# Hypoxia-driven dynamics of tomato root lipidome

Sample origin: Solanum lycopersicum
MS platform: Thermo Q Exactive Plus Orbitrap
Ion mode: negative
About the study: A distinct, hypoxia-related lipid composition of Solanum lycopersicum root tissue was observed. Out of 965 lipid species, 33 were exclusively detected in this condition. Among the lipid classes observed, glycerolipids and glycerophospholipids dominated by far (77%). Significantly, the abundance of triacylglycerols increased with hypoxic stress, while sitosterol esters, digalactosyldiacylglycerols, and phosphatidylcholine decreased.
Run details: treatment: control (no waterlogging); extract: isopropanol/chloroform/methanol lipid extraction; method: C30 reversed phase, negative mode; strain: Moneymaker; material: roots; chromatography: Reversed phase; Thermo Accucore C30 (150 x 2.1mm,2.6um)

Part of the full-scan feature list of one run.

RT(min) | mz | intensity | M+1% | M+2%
1.15 | 379.2154 | 1.3e5 | - | -
1.15 | 412.0754 | 1.2e5 | - | -
1.15 | 355.2128 | 1.1e5 | - | -
1.15 | 285.2071 | 1.1e5 | - | -
1.15 | 283.1916 | 1.0e5 | - | -
1.15 | 331.1764 | 1.0e5 | - | -
1.15 | 279.1613 | 1.0e5 | - | -
1.15 | 341.1606 | 9.9e4 | - | -
1.15 | 355.1761 | 8.5e4 | - | -
1.15 | 351.2177 | 8.1e4 | - | -
1.15 | 213.1491 | 7.9e4 | - | -
1.15 | 272.9957 | 7.3e4 | - | -
1.15 | 353.1977 | 6.9e4 | - | -
1.15 | 295.1912 | 6.1e4 | - | -
1.17 | 194.0815 | 3.7e5 | - | -
1.17 | 242.0819 | 2.2e5 | - | -
1.17 | 265.2867 | 1.8e5 | - | -
1.17 | 428.0698 | 1.7e5 | - | -
1.17 | 249.1493 | 1.5e5 | - | -
1.17 | 118.8984 | 8.2e4 | - | -
1.17 | 660.3431 | 6.3e4 | - | -
1.20 | 122.8969 | 4.1e5 | - | -
1.20 | 193.8148 | 2.9e5 | - | -
1.20 | 456.0142 | 2.7e5 | - | -
1.20 | 135.8936 | 2.6e5 | - | -
1.20 | 369.1530 | 2.4e5 | - | -
1.20 | 169.8625 | 2.1e5 | - | -
1.20 | 454.0175 | 2.1e5 | - | -
1.20 | 171.8595 | 1.7e5 | - | -
1.20 | 164.8351 | 1.3e5 | - | -
1.20 | 293.1007 | 1.2e5 | - | -
1.20 | 278.0254 | 1.0e5 | - | -
1.20 | 217.0809 | 9.9e4 | - | -
1.20 | 300.0308 | 8.8e4 | - | -
1.20 | 359.2077 | 7.6e4 | - | -
1.20 | 118.8606 | 7.6e4 | - | -
1.20 | 456.1458 | 7.4e4 | - | -
1.20 | 221.8882 | 7.3e4 | - | -
1.20 | 397.1481 | 6.1e4 | - | -
1.23 | 440.1926 | 4.6e5 | 17 | -
1.23 | 155.8645 | 4.5e5 | - | -
1.23 | 179.8914 | 4.4e5 | - | -
1.23 | 160.8409 | 3.4e5 | - | -
1.23 | 321.8141 | 3.0e5 | - | -
1.23 | 319.8171 | 2.9e5 | - | -
1.23 | 162.8380 | 2.7e5 | - | -
1.23 | 169.8330 | 2.4e5 | - | -
1.23 | 209.8332 | 2.4e5 | - | -
1.23 | 259.8162 | 2.3e5 | - | -
1.23 | 394.1868 | 2.0e5 | - | -
1.23 | 239.0670 | 1.8e5 | - | -
1.23 | 167.8360 | 1.6e5 | - | -
1.23 | 237.1494 | 1.1e5 | - | -
1.23 | 134.8636 | 1.1e5 | - | -
1.23 | 293.1401 | 1.1e5 | - | -
1.23 | 171.8304 | 1.0e5 | - | -
1.23 | 157.8617 | 9.7e4 | - | -
1.23 | 323.8111 | 9.4e4 | - | -
1.23 | 293.8697 | 9.0e4 | - | -
1.23 | 154.8677 | 8.5e4 | - | -
1.23 | 554.1693 | 7.7e4 | - | -
1.23 | 277.8747 | 7.1e4 | - | -
1.23 | 194.8530 | 6.4e4 | - | -
1.23 | 156.8648 | 6.3e4 | - | -
1.23 | 190.8550 | 6.0e4 | - | -
1.23 | 179.8397 | 5.7e4 | - | -
1.25 | 163.8963 | 4.3e5 | - | -
1.25 | 118.9228 | 4.2e5 | - | -
1.25 | 170.8323 | 3.8e5 | - | -
1.25 | 100.9245 | 3.5e5 | - | -
1.25 | 168.8353 | 2.3e5 | - | -
1.25 | 215.8680 | 1.8e5 | - | -
1.25 | 172.8290 | 1.8e5 | - | -
1.25 | 165.8934 | 1.7e5 | - | -
1.25 | 167.8331 | 1.6e5 | - | -
1.25 | 181.8885 | 1.2e5 | - | -
1.25 | 217.8650 | 1.1e5 | - | -
1.25 | 174.8280 | 9.3e4 | - | -
1.25 | 190.8587 | 7.6e4 | - | -
1.28 | 173.8681 | 8.4e4 | - | -
1.28 | 351.0488 | 6.0e4 | - | -
1.31 | 134.9205 | 9.2e4 | - | -
1.31 | 277.1445 | 6.0e4 | - | -
1.33 | 421.2267 | 2.1e5 | 27 | -
1.33 | 146.9374 | 7.2e4 | - | -
1.36 | 148.9379 | 6.0e4 | - | -
1.39 | 353.2005 | 1.6e5 | - | -
1.41 | 146.9374 | 8.7e4 | - | -
1.42 | 286.0515 | 9.2e4 | - | -
1.42 | 241.9134 | 8.5e4 | - | -
1.42 | 265.1360 | 5.9e4 | - | -
1.43 | 115.8790 | 6.0e4 | - | -
1.45 | 258.0568 | 8.6e4 | - | -
1.45 | 265.1627 | 6.5e4 | - | -
1.46 | 350.0464 | 3.1e5 | - | -
1.48 | 257.0487 | 4.1e5 | 12 | -
1.48 | 176.9124 | 7.2e4 | - | -
1.48 | 222.8778 | 6.1e4 | - | -
1.49 | 305.0486 | 1.4e5 | 12 | -
1.49 | 115.9232 | 6.0e4 | - | -
1.51 | 160.9173 | 2.7e5 | - | -
1.53 | 271.0644 | 1.9e5 | 11 | -
1.53 | 397.2265 | 9.4e4 | - | -
1.55 | 316.0619 | 3.0e5 | 14 | -
1.55 | 171.1017 | 1.6e5 | 11 | -
1.55 | 134.9205 | 1.2e5 | - | -
1.55 | 117.9237 | 1.2e5 | - | -
1.55 | 144.9280 | 8.6e4 | - | -
1.55 | 115.9233 | 8.3e4 | - | -
1.55 | 116.9231 | 5.9e4 | - | -
1.55 | 469.2811 | 5.7e4 | - | -
1.57 | 423.2754 | 1.1e5 | 21 | -
1.59 | 100.9245 | 4.4e5 | 8 | -
1.59 | 113.0229 | 1.2e5 | - | -
1.59 | 295.2278 | 9.3e4 | 24 | -
1.59 | 146.9374 | 8.5e4 | - | -
1.59 | 144.9787 | 8.4e4 | - | -
1.60 | 130.9277 | 2.0e5 | - | -
1.60 | 115.9597 | 8.7e4 | - | -
1.60 | 225.8969 | 7.9e4 | - | -
1.60 | 249.1494 | 7.8e4 | - | -
1.60 | 115.9146 | 7.8e4 | - | -
1.60 | 116.9236 | 6.5e4 | - | -
1.62 | 144.9161 | 8.3e4 | - | -
1.63 | 562.3150 | 2.1e5 | 34 | -
1.63 | 115.8788 | 8.8e4 | - | -
1.63 | 144.8655 | 8.6e4 | - | -
1.64 | 117.9177 | 3.7e5 | - | -
1.64 | 233.1544 | 3.5e5 | - | -
1.64 | 101.9400 | 2.8e5 | - | -
1.64 | 206.9721 | 1.5e5 | - | -
1.64 | 115.9150 | 8.4e4 | - | -
1.64 | 160.9344 | 8.3e4 | - | -
1.65 | 131.9144 | 4.6e5 | - | -
1.65 | 117.9350 | 4.1e5 | - | -
1.65 | 474.2626 | 2.4e5 | - | -
1.65 | 146.9265 | 1.6e5 | - | -
1.65 | 115.9233 | 8.4e4 | - | -
1.67 | 114.9327 | 3.9e5 | - | -
1.67 | 101.9323 | 3.2e5 | - | -
1.67 | 180.9726 | 1.4e5 | - | -
1.67 | 249.9780 | 7.2e4 | - | -
1.68 | 309.1743 | 2.2e5 | 17 | -
1.69 | 146.9206 | 3.0e5 | - | -
1.69 | 115.9597 | 8.3e4 | - | -
1.69 | 475.2659 | 7.2e4 | - | -
1.71 | 100.9245 | 4.9e5 | - | -
1.71 | 292.2036 | 1.2e5 | - | -
1.72 | 133.9223 | 4.9e5 | - | -
1.72 | 101.9227 | 1.6e5 | - | -
1.72 | 132.9146 | 6.4e4 | - | -
1.75 | 234.1578 | 6.5e4 | - | -
1.76 | 112.9804 | 9.7e4 | - | -
1.76 | 112.9462 | 8.0e4 | - | -
1.76 | 118.9314 | 7.3e4 | - | -
1.76 | 115.8797 | 7.1e4 | - | -
1.77 | 113.0238 | 8.2e4 | - | -
1.77 | 101.9400 | 3.1e5 | - | -
1.77 | 235.9258 | 2.7e5 | - | -
1.77 | 102.9305 | 8.1e4 | - | -
1.78 | 100.9245 | 5.0e5 | - | -
1.78 | 114.9327 | 3.8e5 | - | -
1.78 | 221.1542 | 3.6e5 | 16 | -
1.78 | 134.9206 | 1.2e5 | - | -
1.78 | 291.1604 | 8.6e4 | - | -
1.78 | 144.9786 | 8.3e4 | - | -
1.81 | 112.9801 | 9.9e4 | - | -
1.81 | 146.9374 | 8.2e4 | - | -
1.81 | 380.0933 | 5.8e4 | - | -
1.83 | 100.9245 | 4.4e5 | - | -
1.83 | 421.2267 | 1.8e5 | - | -
1.83 | 115.8785 | 8.4e4 | - | -
1.83 | 115.9154 | 7.8e4 | - | -
1.85 | 353.2005 | 1.1e5 | - | -
1.86 | 145.9255 | 1.7e5 | - | -
1.86 | 144.9166 | 8.4e4 | - | -
1.86 | 158.9898 | 7.5e4 | - | -
1.87 | 112.9883 | 7.8e4 | - | -
1.89 | 112.9449 | 8.2e4 | - | -
1.89 | 144.8651 | 7.5e4 | - | -
1.92 | 383.1866 | 1.3e5 | - | -
1.95 | 100.9245 | 3.7e5 | - | -
1.95 | 190.9276 | 3.5e5 | - | -
1.95 | 250.1448 | 1.7e5 | - | -
1.95 | 144.9173 | 6.2e4 | - | -
1.95 | 116.9237 | 5.8e4 | - | -
1.96 | 112.9461 | 5.9e4 | - | -
1.98 | 144.9276 | 6.5e4 | - | -
1.99 | 305.2157 | 3.9e5 | 19 | 6
2.00 | 113.0232 | 9.0e4 | - | -
2.00 | 144.9783 | 6.8e4 | - | -
2.02 | 115.9594 | 6.6e4 | - | -
2.03 | 337.2057 | 9.4e4 | 22 | -
2.03 | 566.3367 | 8.8e4 | - | -
2.03 | 151.9878 | 6.7e4 | - | -
2.07 | 565.3341 | 3.4e5 | - | -
2.07 | 112.9803 | 6.5e4 | - | -
2.08 | 100.9245 | 4.2e5 | - | -
2.08 | 133.9223 | 3.3e5 | - | -
2.08 | 526.3151 | 1.6e5 | - | -
